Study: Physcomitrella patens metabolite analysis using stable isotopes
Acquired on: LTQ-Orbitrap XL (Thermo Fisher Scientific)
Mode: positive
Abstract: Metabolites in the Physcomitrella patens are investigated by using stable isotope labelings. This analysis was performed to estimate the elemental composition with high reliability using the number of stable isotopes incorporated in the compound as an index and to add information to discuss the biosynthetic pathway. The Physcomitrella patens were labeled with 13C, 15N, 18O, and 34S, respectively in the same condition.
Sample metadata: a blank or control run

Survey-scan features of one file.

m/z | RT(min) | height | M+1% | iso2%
199.984 | 0.17 | 3.1e3 | - | -
186.953 | 0.30 | 7.0e3 | - | -
472.687 | 0.34 | 2.8e3 | - | -
112.018 | 0.39 | 8.4e3 | - | -
254.949 | 0.47 | 3.4e3 | - | -
184.112 | 0.47 | 2.9e3 | - | -
253.143 | 0.47 | 2.8e3 | - | -
578.167 | 0.51 | 4.6e3 | - | -
578.130 | 0.55 | 4.5e3 | - | -
198.404 | 0.60 | 6.5e3 | - | -
228.986 | 0.60 | 6.4e3 | - | -
472.680 | 0.60 | 3.0e3 | - | -
118.069 | 0.60 | 3.0e3 | - | -
578.364 | 0.68 | 3.5e3 | - | -
112.018 | 0.77 | 1.2e4 | - | -
578.207 | 0.77 | 3.5e3 | - | -
110.522 | 0.85 | 1.0e4 | - | -
577.986 | 0.85 | 4.2e3 | - | -
199.000 | 0.85 | 3.9e3 | - | -
217.986 | 0.85 | 3.3e3 | - | -
577.961 | 0.85 | 2.9e3 | - | -
197.694 | 0.85 | 2.8e3 | - | -
158.958 | 0.89 | 5.0e3 | - | -
157.999 | 0.89 | 3.5e3 | - | -
238.165 | 0.89 | 2.9e3 | - | -
141.954 | 0.89 | 2.8e3 | - | -
198.396 | 0.98 | 5.8e3 | - | -
228.986 | 0.98 | 5.4e3 | - | -
249.970 | 0.98 | 3.6e3 | - | -
578.247 | 1.11 | 4.7e3 | - | -
234.959 | 1.11 | 3.2e3 | - | -
158.958 | 1.15 | 4.3e3 | - | -
186.952 | 1.15 | 4.1e3 | - | -
186.961 | 1.15 | 3.3e3 | - | -
578.067 | 1.15 | 3.2e3 | - | -
578.120 | 1.15 | 2.8e3 | - | -
110.522 | 1.24 | 8.5e3 | - | -
158.006 | 1.24 | 3.9e3 | - | -
186.960 | 1.24 | 3.9e3 | - | -
228.986 | 1.28 | 4.8e3 | - | -
201.999 | 1.28 | 3.4e3 | - | -
578.284 | 1.28 | 3.0e3 | - | -
578.322 | 1.32 | 3.7e3 | - | -
300.217 | 1.37 | 3.1e3 | - | -
578.213 | 1.37 | 3.0e3 | - | -
171.152 | 1.37 | 2.9e3 | - | -
110.522 | 1.41 | 6.3e3 | - | -
234.959 | 1.41 | 4.4e3 | - | -
578.089 | 1.41 | 3.5e3 | - | -
182.981 | 1.45 | 3.8e3 | - | -
578.238 | 1.45 | 3.2e3 | - | -
577.991 | 1.45 | 2.9e3 | - | -
158.958 | 1.49 | 3.6e3 | - | -
578.024 | 1.49 | 3.4e3 | - | -
199.991 | 1.49 | 2.9e3 | - | -
306.999 | 1.54 | 3.0e3 | - | -
578.172 | 1.62 | 4.3e3 | - | -
198.396 | 1.71 | 5.0e3 | - | -
578.264 | 1.71 | 3.8e3 | - | -
578.310 | 1.71 | 2.9e3 | - | -
171.146 | 1.71 | 2.8e3 | - | -
578.107 | 1.75 | 3.5e3 | - | -
179.064 | 1.84 | 6.5e3 | - | -
578.042 | 1.84 | 3.4e3 | - | -
334.332 | 1.84 | 3.1e3 | - | -
266.196 | 1.84 | 3.1e3 | - | -
198.393 | 1.92 | 5.6e3 | - | -
578.079 | 1.92 | 3.2e3 | - | -
239.931 | 1.92 | 3.2e3 | - | -
578.007 | 1.92 | 2.9e3 | - | -
182.988 | 1.97 | 3.4e3 | - | -
186.960 | 1.97 | 3.4e3 | - | -
253.144 | 1.97 | 3.1e3 | - | -
140.962 | 1.97 | 2.9e3 | - | -
434.170 | 2.01 | 5.3e3 | - | -
111.039 | 2.01 | 2.9e3 | - | -
234.947 | 2.05 | 7.1e3 | - | -
223.169 | 2.05 | 2.9e3 | - | -
578.251 | 2.10 | 3.4e3 | - | -
210.024 | 2.10 | 2.9e3 | - | -
228.986 | 2.14 | 5.7e3 | - | -
578.183 | 2.14 | 3.7e3 | - | -
209.194 | 2.27 | 4.0e3 | - | -
182.990 | 2.27 | 3.1e3 | - | -
158.000 | 2.27 | 3.1e3 | - | -
195.091 | 2.36 | 3.4e3 | - | -
171.152 | 2.36 | 3.1e3 | - | -
179.064 | 2.40 | 5.8e3 | - | -
182.982 | 2.40 | 3.3e3 | - | -
578.195 | 2.48 | 3.4e3 | - | -
578.284 | 2.48 | 2.9e3 | - | -
233.175 | 2.53 | 2.8e3 | - | -
198.387 | 2.57 | 4.8e3 | - | -
577.975 | 2.57 | 4.4e3 | - | -
198.385 | 2.61 | 4.6e3 | - | -
322.238 | 2.66 | 3.8e3 | - | -
228.986 | 2.83 | 2.9e3 | - | -
578.232 | 2.87 | 3.8e3 | - | -
578.147 | 2.87 | 3.2e3 | - | -
578.106 | 3.00 | 3.2e3 | - | -
